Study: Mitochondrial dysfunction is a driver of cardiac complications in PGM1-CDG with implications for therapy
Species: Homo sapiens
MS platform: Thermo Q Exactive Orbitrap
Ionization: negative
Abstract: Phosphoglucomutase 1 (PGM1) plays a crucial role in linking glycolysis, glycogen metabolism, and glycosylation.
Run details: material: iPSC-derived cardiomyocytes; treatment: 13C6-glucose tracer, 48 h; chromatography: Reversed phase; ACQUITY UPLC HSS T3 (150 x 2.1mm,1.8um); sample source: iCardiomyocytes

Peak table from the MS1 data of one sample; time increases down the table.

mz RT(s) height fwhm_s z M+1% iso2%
214.181 1511 1.6e6 341 - - -
183.139 1511 1.3e6 17 - - -
187.134 1512 5.6e5 14 - - -
295.202 1512 1.2e7 13 1 17 -
303.228 1512 2.4e6 13 1 15 16
522.355 1512 2.2e6 11 1 29 -
239.176 1512 1.3e6 14 1 14 -
285.218 1513 5.6e5 16 - - -
324.181 1513 4.5e5 52 - - -
210.145 1514 5.7e5 31 - - -
284.150 1515 1.9e6 9 1 14 -
290.197 1515 4.8e5 17 - - -
208.101 1515 7.0e5 9 - - -
201.150 1516 7.7e5 12 - - -
298.274 1516 5.4e5 15 - - -
194.155 1516 4.5e5 23 - - -
239.129 1517 9.4e5 7 - - -
295.154 1517 5.8e5 13 - - -
230.176 1517 5.0e5 17 - - -
340.212 1517 6.4e6 17 1 20 -
153.092 1517 1.2e6 28 - - -
143.108 1518 1.1e7 14 1 10 -
284.186 1518 2.7e6 33 1 16 -
341.207 1518 4.5e5 31 - - -
209.106 1519 1.0e6 11 - - -
219.143 1519 6.3e5 328 - - -
264.160 1520 8.7e5 16 - - -
328.249 1520 5.7e5 14 - - -
220.134 1520 4.4e5 28 - - -
296.186 1521 1.1e7 18 1 16 -
288.181 1521 5.6e6 63 - - -
301.213 1521 1.5e6 16 1 15 -
151.076 1521 5.0e5 14 - - -
207.150 1522 1.5e6 16 1 15 -
241.192 1522 1.1e6 16 - - -
425.338 1523 1.3e7 14 1 26 3
411.322 1523 1.1e6 15 1 32 -
592.470 1523 4.4e5 9 - - -
226.181 1523 2.1e6 16 1 13 -
297.218 1523 1.6e6 36 1 19 -
293.187 1523 5.2e5 44 - - -
98.061 1524 4.2e6 39 - - -
312.127 1524 1.6e6 11 1 17 -
154.124 1524 9.7e5 12 - - -
536.371 1524 7.4e5 11 1 35 -
277.192 1524 4.8e5 16 - - -
289.185 1525 7.9e5 63 - - -
521.360 1525 7.4e5 10 - - -
537.355 1525 5.9e5 10 - - -
323.166 1525 5.8e5 12 - - -
606.485 1525 4.7e5 10 1 41 -
467.313 1526 2.4e6 12 1 26 -
184.171 1526 2.0e6 11 1 12 -
303.192 1526 1.6e6 20 1 19 -
469.328 1526 7.3e5 13 - - -
503.310 1526 6.9e5 9 1 30 -
489.295 1526 6.5e5 12 - - -
236.202 1526 6.2e5 11 - - -
481.328 1527 3.0e6 9 1 28 -
399.286 1527 9.2e5 16 - - -
322.163 1527 3.6e6 12 - - -
498.355 1527 1.6e6 10 1 31 -
267.179 1527 1.3e6 76 - - -
268.191 1528 4.3e6 17 1 15 -
257.187 1528 4.0e6 17 1 16 -
317.207 1528 2.1e6 17 - - -
171.150 1528 1.8e6 12 - - -
413.302 1528 1.6e6 14 1 26 -
484.339 1528 1.0e6 13 - - -
85.030 1528 1.0e6 26 - - -
258.171 1528 9.7e5 15 - - -
240.154 1528 6.8e5 10 - - -
451.318 1528 5.4e5 13 - - -
253.144 1528 5.3e5 14 - - -
266.176 1529 7.6e6 86 - - -
385.306 1530 1.2e6 20 1 21 -
233.118 1530 1.0e6 13 - - -
242.164 1530 5.4e5 11 - - -
73.030 1530 3.8e6 5 - - -
325.212 1532 1.0e6 35 1 22 -
523.376 1533 4.0e6 7 1 30 -
350.233 1533 1.1e6 12 - - -
344.243 1534 1.0e7 18 1 18 -
284.223 1534 7.4e6 21 1 17 -
142.124 1534 6.1e6 18 1 9 -
509.360 1534 3.1e6 16 1 30 -
139.077 1534 1.9e6 16 - - -
525.391 1534 1.8e6 6 1 28 -
511.376 1534 1.5e6 15 1 31 -
370.223 1534 1.0e6 41 - - -
524.407 1534 1.0e6 8 1 30 -
318.183 1534 9.0e5 16 - - -
280.155 1534 7.4e5 51 - - -
210.114 1534 5.8e5 35 - - -
266.212 1534 5.8e5 11 - - -
73.030 1534 3.6e6 2 - - -
284.132 1534 1.0e6 14 - - -
510.392 1534 8.0e5 18 1 32 -
194.119 1534 5.5e5 67 - - -
343.259 1535 1.3e7 17 1 19 -
337.285 1535 1.0e6 21 - - -
386.254 1535 6.0e5 17 - - -
283.239 1535 3.3e6 18 1 16 -
427.354 1535 5.0e5 17 - - -
198.150 1536 2.8e6 24 - - -
342.300 1537 1.4e7 14 1 21 -
339.228 1537 2.0e6 14 1 21 -
319.215 1537 6.6e5 17 - - -
223.020 1538 1.8e6 182 - - -
222.113 1539 7.2e5 25 - - -
211.134 1540 1.0e7 14 1 12 -
183.139 1542 1.8e6 20 - - -
381.239 1543 4.5e5 83 - - -
145.087 1544 1.7e6 118 - - -
338.197 1544 8.8e5 22 1 20 -
337.212 1544 4.5e5 16 - - -
328.285 1544 1.2e7 15 1 20 -
282.171 1544 2.5e6 26 1 16 -
302.197 1544 1.8e6 17 1 19 -
201.150 1544 1.5e6 12 - - -
379.223 1544 4.7e5 13 - - -
193.123 1546 5.5e5 14 - - -
196.171 1547 1.3e6 13 - - -
352.157 1547 4.9e5 65 - - -
315.180 1547 4.6e5 10 - - -
327.228 1550 2.1e6 18 - - -
351.228 1550 5.2e5 18 - - -
371.254 1550 2.5e6 16 1 20 -
312.217 1551 2.8e6 19 1 20 -
298.165 1551 1.4e6 13 1 17 -
262.145 1551 6.6e5 13 - - -
223.134 1552 7.0e5 13 - - -
242.176 1553 1.5e7 14 1 15 -
264.197 1553 3.5e6 22 - - -
252.197 1553 1.7e6 29 1 18 -
359.254 1554 2.5e6 16 1 20 -
292.155 1554 1.7e6 11 1 19 -
354.191 1554 1.3e6 15 - - -
251.213 1554 1.4e6 23 1 20 -
308.186 1554 1.3e6 21 1 20 -
415.317 1554 7.1e5 29 - - -
102.056 1555 2.7e6 14 - - -
155.108 1555 4.6e5 20 - - -
239.060 1556 2.0e6 13 - - -
325.201 1556 1.2e6 14 1 18 -
526.387 1556 5.1e5 13 - - -
298.275 1557 1.2e6 29 - - -
223.028 1557 5.3e5 13 - - -
329.244 1558 3.3e6 15 1 20 -
357.238 1558 1.5e6 35 - - -
265.200 1558 5.9e5 20 - - -
310.202 1558 1.1e7 13 1 17 -
186.150 1558 8.1e5 28 - - -
240.197 1558 7.5e5 16 - - -
327.265 1558 6.8e5 14 - - -
223.083 1558 6.4e5 60 - - -
228.160 1559 7.3e6 17 1 13 -
158.119 1559 6.3e6 294 - - -
192.139 1559 4.0e6 18 1 11 -
316.212 1559 1.6e6 18 - - -
252.160 1559 1.2e6 103 - - -
293.223 1559 6.9e5 16 - - -
181.123 1561 9.4e5 21 - - -
281.223 1562 4.1e6 17 1 17 -
335.233 1562 1.0e6 39 - - -
267.207 1562 7.8e5 32 - - -
208.134 1563 6.1e6 20 1 13 -
155.071 1563 1.4e6 235 - - -
226.170 1563 4.4e5 14 - - -
334.249 1563 7.1e6 13 1 19 -
73.030 1563 3.2e6 25 - - -
292.191 1563 3.2e6 12 1 17 -
561.403 1563 7.6e5 12 1 31 -
384.238 1563 6.8e5 49 - - -
281.187 1563 5.5e5 24 - - -
366.301 1563 5.1e5 12 - - -
368.207 1563 4.4e5 75 - - -
401.338 1564 1.1e6 16 - - -
283.103 1565 2.7e6 93 - - -
127.001 1566 2.0e6 191 - - -
299.186 1566 1.2e6 13 - - -
322.202 1566 9.2e5 16 - - -
243.160 1566 8.4e5 12 - - -
354.228 1568 6.2e6 16 1 22 -
299.197 1568 5.2e5 15 - - -
155.002 1568 1.5e6 270 - - -
187.134 1568 8.8e5 14 - - -
237.137 1569 4.6e5 13 - - -
169.012 1569 4.5e5 224 - - -
224.160 1569 4.5e5 11 - - -
393.348 1570 7.4e5 17 - - -
224.075 1570 6.7e5 16 - - -
285.254 1570 4.9e5 27 - - -
329.215 1571 9.0e5 24 - - -
368.316 1571 9.0e5 12 - - -
241.156 1571 7.9e5 22 - - -
345.275 1572 1.6e6 21 1 19 -
365.244 1573 2.4e6 14 1 22 -
395.255 1573 8.8e5 13 1 28 -
303.228 1573 6.2e5 16 - - -
355.223 1574 9.4e5 37 - - -
493.365 1574 5.3e5 16 - - -
326.233 1575 1.3e7 14 1 19 -
266.212 1575 5.7e6 14 1 15 -
224.129 1575 1.5e6 32 1 18 -
142.124 1576 5.0e6 13 1 9 -
323.233 1576 3.1e6 20 - - -
256.192 1576 2.4e6 25 1 14 -
140.108 1576 2.3e6 16 - - -
194.155 1576 9.7e5 16 - - -
324.178 1576 9.5e5 10 - - -
302.189 1576 4.6e5 14 - - -
383.254 1576 5.1e6 16 1 22 -
509.397 1576 5.0e5 9 - - -
582.486 1576 4.6e5 7 - - -
279.207 1577 1.7e6 20 1 16 -
243.179 1577 8.2e5 13 - - -
525.391 1577 4.5e5 13 - - -
416.022 1577 2.4e6 13 1 9 -
318.228 1577 7.7e5 28 - - -
324.237 1577 6.0e5 18 - - -
250.145 1578 1.5e6 19 - - -
309.218 1578 1.3e6 28 - - -
296.132 1578 1.2e6 16 - - -
315.192 1578 1.0e6 13 - - -
223.145 1578 8.5e5 20 - - -
369.275 1578 6.7e5 28 - - -
372.202 1578 6.5e5 28 - - -
220.147 1578 1.2e6 10 - - -
236.105 1579 3.2e6 10 1 15 -
221.155 1579 2.3e6 10 1 15 -
326.197 1580 1.7e6 122 - - -
375.178 1580 8.1e5 13 - - -
372.238 1580 1.9e6 22 - - -
286.202 1580 1.7e6 26 1 17 -
520.328 1580 7.4e5 9 - - -
250.181 1581 1.4e6 30 1 16 -
239.165 1581 7.9e5 15 - - -
254.176 1581 4.1e6 27 1 15 -
315.228 1582 8.3e5 22 - - -
363.228 1583 1.0e6 14 - - -
309.170 1583 7.0e5 13 - - -
100.077 1584 8.7e5 56 - - -
309.254 1584 4.8e5 13 - - -
312.290 1584 8.1e6 14 1 22 -
319.215 1585 9.8e5 14 - - -
283.239 1585 4.1e6 16 1 17 -
369.239 1585 3.4e6 14 1 21 -
392.243 1585 4.4e5 11 - - -
262.181 1586 1.1e6 18 1 22 -
239.129 1589 4.5e6 10 1 12 -
395.328 1589 1.4e6 10 1 22 -
195.139 1589 8.5e5 10 - - -
240.197 1589 8.4e5 10 - - -
366.228 1589 5.7e5 134 - - -
377.244 1589 4.4e5 17 - - -
407.255 1589 5.5e5 12 - - -
254.212 1589 5.0e5 18 - - -
382.223 1589 4.7e5 69 - - -
385.306 1590 1.2e6 20 1 25 -
427.281 1590 9.4e5 19 1 22 -
116.929 1591 9.7e6 159 - - -
339.301 1591 7.5e6 16 1 20 -
278.176 1591 2.7e6 13 1 17 -
198.114 1591 1.1e6 20 - - -
238.217 1591 7.7e5 11 - - -
566.455 1591 6.8e5 14 - - -
375.278 1592 9.9e5 17 1 23 30
227.176 1592 3.6e6 12 1 13 -
371.254 1592 1.3e6 25 - - -
401.338 1592 1.2e6 17 1 26 -
412.270 1592 7.3e5 18 - - -
183.187 1593 2.9e6 10 1 11 -
181.171 1593 6.6e5 12 - - -
316.168 1593 4.5e5 18 - - -
342.228 1593 1.5e7 25 1 20 2
234.150 1593 1.2e6 16 - - -
269.187 1594 8.9e6 13 1 15 -
199.145 1594 8.6e6 13 1 9 -
242.212 1594 2.2e6 2 - - -
496.339 1594 1.2e6 9 1 29 -
341.215 1594 1.2e6 60 - - -
509.360 1594 1.0e6 28 1 33 -
258.207 1594 7.9e5 6 - - -
329.207 1595 1.5e6 13 1 17 -
154.087 1595 1.3e6 181 - - -
216.160 1595 2.1e6 13 1 13 -
236.129 1595 1.8e6 16 1 14 -
318.183 1596 9.4e5 23 - - -
313.249 1596 4.7e5 21 - - -
325.201 1596 1.6e6 14 1 21 -
236.165 1596 8.7e5 21 - - -
242.212 1597 1.6e6 2 - - -
316.248 1598 2.2e6 13 1 20 -
702.517 1598 2.0e6 10 1 42 -
320.222 1598 1.1e6 17 1 22 -
256.228 1598 1.0e6 13 - - -
356.243 1598 8.2e5 26 - - -
435.248 1598 4.5e5 10 - - -
276.160 1599 9.8e6 10 1 17 -
697.538 1599 2.7e6 10 1 49 11
575.418 1599 2.6e6 14 1 35 -
294.170 1599 2.1e6 27 1 20 -
480.217 1599 9.0e5 14 - - -
384.241 1599 7.4e5 4 - - -
241.192 1599 6.2e5 16 - - -
349.262 1600 4.5e5 12 - - -
436.282 1600 6.9e5 13 - - -
283.202 1601 4.4e5 30 - - -
259.137 1601 9.1e5 14 - - -
384.241 1602 8.4e5 3 - - -
393.275 1602 7.2e5 16 - - -
629.465 1602 6.9e5 10 1 40 -
282.199 1602 5.4e5 16 - - -
319.202 1603 5.7e5 12 - - -
373.270 1603 1.2e6 20 - - -
266.212 1604 8.1e6 14 1 16 -
140.108 1604 2.0e6 14 - - -
302.189 1604 6.5e5 16 - - -
306.171 1604 6.5e5 15 - - -
326.233 1604 1.0e7 16 1 19 -
409.270 1604 9.7e5 16 1 27 -
327.228 1605 1.4e6 16 1 18 -
281.223 1606 1.2e7 15 1 17 -
306.207 1606 7.6e6 11 1 20 -
317.199 1606 9.0e5 14 - - -
508.376 1606 5.8e5 16 - - -
312.290 1607 1.2e7 16 1 20 -
256.192 1607 2.9e6 12 1 15 -
128.108 1607 2.5e6 20 - - -
300.217 1607 2.0e6 22 - - -
299.205 1607 9.6e5 36 - - -
380.244 1607 6.8e5 14 - - -
655.480 1607 4.7e5 6 - - -
212.165 1607 1.1e7 16 1 12 -
379.223 1608 4.6e5 14 - - -
342.300 1608 4.8e6 14 1 20 -
358.222 1608 3.0e6 20 1 19 -
356.207 1608 1.9e6 16 - - -
200.166 1608 1.5e6 29 - - -
384.241 1608 4.7e5 5 - - -
169.048 1610 1.1e6 219 - - -
257.187 1610 7.5e5 12 - - -
227.165 1610 5.6e5 14 - - -
313.213 1611 4.1e6 13 1 17 -
374.218 1611 9.6e5 16 - - -
347.233 1611 6.9e5 28 - - -
423.322 1611 5.9e5 21 - - -
493.365 1612 5.8e5 18 - - -
525.355 1612 5.1e5 16 - - -
325.249 1614 4.0e6 15 1 19 -
73.030 1614 3.0e6 87 - - -
115.076 1614 1.7e6 14 - - -
295.238 1614 1.2e6 20 - - -
311.233 1614 8.8e5 27 - - -
373.234 1614 8.1e5 21 - - -
301.205 1614 7.1e5 11 - - -
453.370 1614 9.6e6 18 1 28 -
393.348 1614 6.6e6 18 1 26 3
395.291 1614 4.5e6 34 1 23 -
413.302 1614 3.4e6 22 1 25 -
439.354 1614 9.4e5 29 1 24 -
429.325 1614 6.3e5 10 - - -
260.186 1615 1.0e6 22 - - -
290.197 1616 2.9e6 14 1 16 -
357.275 1616 1.3e6 14 1 25 -
337.285 1616 2.0e6 16 1 22 -
397.307 1617 2.2e6 16 1 23 -
275.186 1617 1.9e6 17 1 16 -
265.181 1617 1.3e6 14 1 17 -
367.271 1617 4.4e5 6 - - -
125.097 1618 1.3e6 24 - - -
128.108 1619 2.2e6 2 - - -
716.532 1619 8.1e5 10 1 48 -
735.526 1620 7.6e6 7 1 42 10
87.044 1620 4.9e6 11 - - -
449.263 1620 4.2e6 11 1 21 -
467.186 1620 2.6e6 11 1 22 -
636.459 1620 7.2e5 9 1 34 -
666.470 1620 6.3e5 9 - - -
463.248 1620 5.7e5 10 - - -
368.258 1620 1.4e6 11 - - -
309.218 1622 3.9e6 13 1 19 -
369.239 1622 3.0e6 14 1 18 -
677.485 1622 1.4e6 8 1 44 -
757.508 1622 9.5e5 9 1 49 -
332.270 1622 8.0e5 14 - - -
650.475 1622 7.1e5 14 1 40 -
717.516 1623 9.2e5 10 1 49 -
594.413 1623 7.9e5 13 - - -
663.470 1623 6.6e5 9 1 40 -
293.187 1623 1.9e6 11 1 17 -
315.228 1623 1.8e6 13 1 19 -
395.328 1623 5.8e5 14 - - -
305.208 1624 2.2e6 17 - - -
280.179 1624 5.4e5 11 - - -
352.212 1624 4.6e5 110 - - -
157.123 1624 1.3e7 13 1 9 -
245.187 1624 7.2e6 17 1 14 -
355.223 1624 9.4e5 29 - - -
